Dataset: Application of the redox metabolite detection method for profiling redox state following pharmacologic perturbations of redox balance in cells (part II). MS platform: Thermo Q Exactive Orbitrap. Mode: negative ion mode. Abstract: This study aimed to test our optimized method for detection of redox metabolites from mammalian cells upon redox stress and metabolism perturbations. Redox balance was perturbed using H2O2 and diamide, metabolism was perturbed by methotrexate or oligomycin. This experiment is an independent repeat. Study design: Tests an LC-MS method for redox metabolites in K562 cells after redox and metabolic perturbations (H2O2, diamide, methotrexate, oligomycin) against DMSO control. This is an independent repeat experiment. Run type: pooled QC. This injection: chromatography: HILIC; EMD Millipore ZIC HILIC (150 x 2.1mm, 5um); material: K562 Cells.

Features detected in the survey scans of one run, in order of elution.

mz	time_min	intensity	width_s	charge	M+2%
322.998	1.88	1.8e5	11	-	-
570.342	1.88	1.3e5	6	-	-
698.561	1.88	1.2e5	4	-	-
308.990	1.88	1.2e5	13	-	-
313.239	1.88	1.1e5	6	-	-
482.295	1.88	1.1e5	4	-	-
285.207	1.88	9.8e4	4	-	-
336.001	1.88	9.1e4	4	-	-
568.364	1.88	8.8e4	4	-	-
698.518	1.88	8.8e4	13	-	-
295.228	1.88	7.8e4	8	-	-
436.284	1.90	5.3e5	11	-	-
462.299	1.90	1.6e5	11	-	-
604.328	1.90	1.1e5	11	-	-
503.973	1.90	7.8e4	9	-	-
456.973	1.92	1.0e6	9	1	53
185.155	1.92	5.7e5	9	-	-
409.236	1.92	4.6e5	14	-	-
367.065	1.92	2.8e5	6	-	-
332.975	1.92	2.5e5	9	-	-
329.234	1.92	2.3e5	13	-	-
112.052	1.92	2.2e5	9	-	-
437.268	1.92	1.7e5	15	-	-
272.124	1.92	1.7e5	5	-	-
297.047	1.92	1.7e5	4	-	-
524.300	1.92	1.6e5	15	-	-
281.060	1.92	1.5e5	9	-	-
249.150	1.92	1.2e5	9	-	-
351.128	1.92	1.1e5	6	-	-
483.170	1.92	1.1e5	10	-	-
417.338	1.92	1.1e5	6	-	-
433.237	1.92	9.8e4	6	-	-
269.139	1.92	9.3e4	5	-	-
320.604	1.92	6.4e4	6	-	-
646.456	1.92	6.1e4	6	-	-
258.008	1.94	5.7e5	6	-	-
499.293	1.94	2.7e5	13	-	-
128.035	1.95	5.1e5	124	-	-
350.985	1.95	3.9e5	9	-	-
320.102	1.95	3.4e5	14	-	-
401.266	1.95	1.8e5	12	-	-
334.971	1.95	1.5e5	5	-	-
437.287	1.95	1.2e5	11	-	-
617.477	1.95	9.7e4	6	-	-
273.133	1.95	9.2e4	6	-	-
395.067	1.95	7.0e4	13	-	-
354.962	1.97	5.2e5	10	-	-
376.973	1.97	2.3e5	6	-	-
355.074	1.99	1.1e6	9	1	-
192.056	1.99	9.5e5	8	-	-
744.557	1.99	3.1e5	36	-	-
72.999	1.99	3.0e5	8	-	-
332.985	1.99	2.5e5	6	-	-
332.928	1.99	2.1e5	8	-	-
542.346	1.99	1.9e5	11	-	-
515.991	1.99	1.7e5	4	-	-
433.048	1.99	1.7e5	11	-	-
544.180	1.99	1.6e5	8	-	-
558.333	1.99	1.5e5	11	-	-
249.032	1.99	1.3e5	6	-	-
253.144	1.99	1.2e5	9	-	-
396.088	2.01	3.5e5	8	-	-
452.279	2.01	3.3e5	17	-	-
431.069	2.01	6.0e4	9	-	-
689.177	2.03	8.2e5	6	1	-
74.135	2.03	7.5e5	8	-	-
333.593	2.03	6.1e5	12	-	-
195.103	2.03	6.0e5	8	-	-
83.274	2.03	5.2e5	8	-	-
74.134	2.03	5.2e5	8	-	-
114.038	2.03	4.0e5	13	-	-
230.997	2.03	3.7e5	7	-	-
243.992	2.03	3.1e5	6	-	-
554.311	2.03	2.3e5	12	-	-
71.991	2.03	1.9e5	8	-	-
356.959	2.03	1.8e5	8	-	-
201.023	2.03	1.8e5	11	-	-
528.295	2.03	1.8e5	13	-	-
530.069	2.03	1.7e5	11	-	-
239.140	2.03	1.6e5	31	-	-
305.097	2.03	1.6e5	9	-	-
389.028	2.04	9.4e4	11	-	-
369.312	2.04	5.9e4	13	-	-
333.125	2.06	2.7e5	5	-	-
289.116	2.06	2.2e5	9	-	-
344.027	2.06	2.2e5	5	-	-
422.231	2.06	2.0e5	24	-	-
332.931	2.06	1.9e5	6	-	-
267.233	2.06	1.4e5	4	-	-
340.203	2.06	1.2e5	9	-	-
315.081	2.06	1.0e5	11	-	-
641.214	2.08	7.0e5	6	1	9
81.046	2.10	8.0e5	62	-	-
242.176	2.10	7.2e5	9	1	-
341.282	2.10	3.6e5	11	1	-
229.135	2.10	2.8e5	10	-	-
430.145	2.10	2.2e5	7	1	-
764.523	2.10	1.9e5	11	-	-
141.092	2.10	1.3e5	11	-	-
371.067	2.10	1.0e5	4	-	-
